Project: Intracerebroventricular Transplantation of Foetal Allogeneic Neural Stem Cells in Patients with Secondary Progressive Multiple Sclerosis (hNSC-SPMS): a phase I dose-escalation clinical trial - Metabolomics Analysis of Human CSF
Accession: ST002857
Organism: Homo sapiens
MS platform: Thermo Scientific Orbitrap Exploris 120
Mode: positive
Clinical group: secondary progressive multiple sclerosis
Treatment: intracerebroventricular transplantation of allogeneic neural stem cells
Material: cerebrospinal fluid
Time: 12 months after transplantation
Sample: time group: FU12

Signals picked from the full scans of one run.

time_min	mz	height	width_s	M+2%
2.95	855.2067	3.1e7	3	67
2.95	554.1763	4.6e6	5	-
2.95	850.2515	1.4e7	3	67
2.96	144.9822	4.0e6	19	-
2.96	74.0964	1.3e6	9	-
2.97	485.1128	2.3e6	16	-
2.97	146.9804	1.9e6	20	-
3.00	709.1487	5.5e6	2	45
3.00	704.1934	1.6e6	2	42
3.02	90.9768	2.3e6	7	-
3.02	338.3418	7.2e6	3	2
3.02	457.3502	8.5e5	2	4
3.03	158.9641	1.2e6	9	-
3.03	413.3238	9.4e5	2	3
3.06	635.1298	6.8e6	1	38
3.06	703.1173	3.8e6	2	38
3.06	630.1745	2.8e6	2	36
3.06	595.1373	1.3e6	2	35
3.06	657.1119	9.8e5	2	29
3.08	649.1456	1.6e6	1	34
3.12	499.1284	1.2e7	2	25
3.12	494.1731	6.2e6	1	22
3.12	445.1202	3.6e6	2	20
3.12	477.1465	1.2e6	1	22
3.14	455.3346	9.8e5	2	4
3.18	521.2036	8.0e5	2	16
3.20	430.9139	1.4e6	12	-
3.22	362.9264	1.3e6	12	-
3.23	619.0984	4.5e6	2	36
3.23	614.1432	1.1e6	2	31
3.26	359.3157	1.4e6	2	2
3.26	341.3051	7.6e5	2	-
3.27	695.0966	2.7e6	2	40
3.27	690.1413	2.1e6	1	41
3.27	635.1301	8.7e5	2	32
3.29	647.1661	1.1e7	2	40
3.29	642.2108	7.0e6	2	38
3.30	81.0448	2.7e6	8	-
3.30	113.0711	1.0e6	1	-
3.31	619.0991	1.9e6	3	32
3.32	445.1202	8.1e6	2	-
3.32	355.0700	3.5e6	3	19
3.32	656.2266	3.1e6	3	-
3.32	447.1166	1.6e6	2	11
3.32	649.1245	1.4e6	3	-
3.32	577.1269	1.3e6	2	-
3.32	389.1120	1.2e6	2	18
3.33	223.0637	1.9e7	2	9
3.33	371.1013	1.7e7	2	16
3.33	224.0633	2.9e6	2	8
3.33	633.1503	4.8e8	3	44
3.33	593.1581	1.9e7	2	31
3.33	297.0825	1.1e6	2	-
3.33	701.1380	4.5e6	3	34
3.33	655.1325	3.8e6	3	32
3.33	446.1195	2.8e6	2	-
3.33	241.0742	1.3e6	3	-
3.33	658.2237	1.3e6	3	-
3.33	248.0589	1.0e6	3	-
3.34	628.1954	1.2e8	3	40
3.34	611.1687	4.0e6	3	35
3.34	657.2274	1.6e6	3	-
3.37	785.1465	4.4e6	1	49
3.37	780.1911	1.0e6	1	49
3.39	359.3157	1.1e6	2	2
3.39	381.2976	1.0e6	2	3
3.41	783.1674	8.0e6	2	57
3.41	778.2122	2.0e6	1	50
3.46	707.1694	1.9e6	2	42
3.49	675.4235	1.9e6	3	11
3.50	670.4684	1.5e6	2	10
3.50	762.1807	1.1e6	3	45
3.50	778.2122	8.0e5	2	-
3.52	917.1532	9.1e5	3	64
3.52	852.2309	1.8e6	5	62
3.52	912.1977	8.7e5	3	68
3.54	857.1861	4.4e6	6	64
3.57	785.1467	1.3e6	2	49
3.62	723.1645	1.4e6	2	44
3.64	362.9264	1.5e6	27	-
3.65	158.9641	1.3e6	22	-
3.65	721.1852	2.7e6	4	44
3.65	716.2298	1.1e6	4	43
3.66	709.1488	1.5e6	2	41
3.71	780.1924	8.2e5	2	-
3.71	785.1473	3.0e6	2	52
3.72	924.2709	1.1e6	7	71
3.73	573.1473	1.2e7	2	27
3.73	568.1920	4.9e6	2	25
3.75	802.2481	2.1e6	2	-
3.77	709.1489	3.8e6	2	36
3.77	781.1880	2.0e8	4	61
3.77	741.1960	7.8e6	5	-
3.77	803.1702	6.7e6	2	50
3.77	744.1939	1.7e6	4	-
3.77	785.1467	1.4e6	2	44
3.77	849.1759	1.1e6	3	58
3.78	776.2330	5.6e7	4	58
3.78	929.2258	3.4e6	8	75
3.78	633.1507	3.3e6	3	30
3.78	74.0964	1.3e6	10	-
3.78	608.8772	1.2e6	2	-
3.78	917.1642	9.6e5	3	46
3.78	559.1317	4.0e6	2	30
3.78	804.2647	3.7e6	2	60
3.78	425.2148	2.8e6	2	4
3.78	485.1128	1.7e6	2	26
3.78	83.0605	1.6e6	1	-
3.78	113.0711	1.5e6	1	-
3.78	124.0871	1.1e6	1	-
3.79	226.9515	2.2e7	2	-
3.79	90.9768	1.3e7	2	-
3.79	158.9641	5.7e6	2	-
3.79	498.9016	4.9e6	2	-
3.79	743.1939	4.0e6	4	-
3.79	566.8890	3.3e6	2	-
3.79	634.8765	2.7e6	2	-
3.79	294.9390	2.7e6	2	-
3.79	702.8642	2.5e6	2	-
3.79	519.1391	2.2e6	12	-
3.79	770.8512	1.8e6	1	-
3.79	540.8898	1.1e6	2	-
3.79	216.9227	8.6e5	1	-
3.79	430.9140	7.6e6	2	3
3.79	362.9265	7.0e6	2	-
3.79	247.1666	4.9e6	1	-
3.79	838.8392	1.6e6	2	-
3.79	906.8258	1.2e6	1	-
3.79	355.0701	1.1e6	4	16
3.79	472.9022	7.9e5	2	-
3.79	628.1953	7.8e5	9	-
3.79	144.9822	3.2e7	1	55
3.79	797.1622	1.9e7	1	60
3.79	102.1279	1.6e6	2	-
3.79	121.9663	1.4e6	1	-
3.79	140.0682	1.2e6	1	-
3.79	123.9645	9.4e5	1	-
3.79	103.9555	7.9e5	2	-
3.80	223.9884	2.3e6	6	-
3.80	94.0453	7.4e6	1	-
3.80	91.5048	3.0e6	1	-
3.80	82.5371	2.7e6	1	-
3.80	409.0644	2.0e6	2	-
3.80	80.0495	1.9e6	1	-
3.80	95.0440	1.0e6	1	-
3.80	151.0353	9.8e5	1	-
3.80	428.5797	7.9e5	1	-
3.81	111.0203	7.0e7	2	-
3.81	112.0181	2.7e7	3	-
3.81	99.5124	1.3e7	1	-
3.81	90.5070	8.8e6	2	-
3.81	109.5218	8.6e6	2	-
3.81	131.5336	7.8e6	3	-
3.81	111.5220	5.7e6	2	-
3.81	100.5101	5.5e6	2	-
3.81	407.0663	5.5e6	2	-
3.81	139.9880	4.8e6	2	40
3.81	186.9810	4.1e6	2	15
3.81	408.0657	4.1e6	2	-
3.81	98.0138	3.9e6	2	-
3.81	111.5192	3.8e6	2	-
3.81	113.0169	3.5e6	3	-
3.81	89.0084	3.4e6	2	-
3.81	132.5313	3.1e6	2	-
3.81	181.9883	2.5e6	2	-
3.81	112.5197	2.4e6	2	-
3.81	140.9618	1.4e6	2	-
3.81	140.9958	1.1e6	2	-
3.81	813.1262	1.1e6	2	65
3.81	112.5183	1.1e6	2	-
3.81	73.5318	1.0e6	2	-
3.81	100.0114	9.6e5	2	-
3.81	433.2977	8.7e5	3	-
3.81	406.5678	8.5e5	2	-
3.81	102.0340	7.1e6	3	-
3.81	90.5260	3.1e6	3	-
3.81	81.5206	2.1e6	2	-
3.81	209.0130	1.8e6	2	-
3.81	167.0128	1.2e6	2	-
3.81	305.8995	1.1e6	4	-
3.81	125.9864	1.1e6	2	-
3.81	184.0015	1.1e6	2	-
3.81	153.9934	9.8e5	2	-
3.81	224.0117	9.7e5	3	-
3.81	434.3058	8.4e5	2	-
3.82	182.9851	5.9e7	4	19
3.82	154.9902	4.7e7	5	3
3.82	141.9586	2.5e7	4	4
3.82	205.0171	8.1e6	3	57
3.82	159.9692	6.0e6	4	6
3.82	287.8889	5.6e6	4	14
3.82	163.9906	5.0e6	3	34
3.82	328.9155	4.5e6	3	18
3.82	180.9898	3.3e6	4	-
3.82	152.9949	3.2e6	4	-
3.82	138.9954	2.3e6	3	-
3.82	90.0071	2.0e6	5	-
3.82	195.9934	1.8e6	6	-
3.82	139.9633	1.4e6	4	-
3.82	109.5243	1.2e6	4	-
